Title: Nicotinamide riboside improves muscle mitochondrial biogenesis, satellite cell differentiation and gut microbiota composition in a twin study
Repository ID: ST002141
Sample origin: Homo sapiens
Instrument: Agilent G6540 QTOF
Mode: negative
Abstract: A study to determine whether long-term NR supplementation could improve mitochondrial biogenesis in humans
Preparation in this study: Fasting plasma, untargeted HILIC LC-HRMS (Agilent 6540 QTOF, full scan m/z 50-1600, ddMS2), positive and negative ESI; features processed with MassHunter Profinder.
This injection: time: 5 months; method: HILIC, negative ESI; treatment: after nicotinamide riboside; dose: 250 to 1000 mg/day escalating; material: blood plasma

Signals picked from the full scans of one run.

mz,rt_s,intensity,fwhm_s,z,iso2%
224.997,120,9.0e2,28,-,-
342.992,120,8.6e2,6,-,-
537.002,120,8.2e2,21,-,-
701.005,120,1.1e3,14,-,-
334.994,120,9.7e2,9,-,-
480.993,120,9.7e2,13,-,-
322.995,120,9.6e2,4,-,-
517.000,120,9.4e2,36,-,-
554.998,120,9.3e2,39,-,-
877.016,120,7.9e2,6,-,-
795.006,120,7.8e2,20,-,-
470.998,121,1.1e3,20,-,-
400.987,121,1.0e3,7,-,-
613.004,121,1.0e3,15,-,-
396.991,121,9.8e2,12,-,-
547.001,121,9.2e2,14,-,-
584.997,121,9.0e2,35,-,-
684.994,121,8.9e2,8,-,-
642.996,121,8.1e2,5,-,-
434.998,122,1.0e3,17,-,-
725.002,122,9.6e2,31,-,-
532.998,122,9.1e2,21,-,-
392.990,122,8.9e2,7,-,-
296.996,122,8.6e2,7,-,-
619.001,122,8.4e2,13,-,-
731.007,122,7.8e2,13,-,-
314.994,122,8.7e2,4,-,-
544.997,123,9.2e2,12,-,-
628.999,123,8.4e2,12,-,-
508.997,123,8.3e2,10,-,-
302.988,123,8.2e2,15,-,-
783.002,123,7.7e2,6,-,-
350.994,123,1.1e3,35,-,-
464.998,123,9.9e2,37,-,-
805.009,123,9.6e2,6,-,-
679.001,123,8.9e2,13,-,-
541.001,123,8.8e2,6,-,-
723.001,123,7.7e2,12,-,-
444.994,124,1.0e3,12,-,-
324.993,124,1.0e3,26,-,-
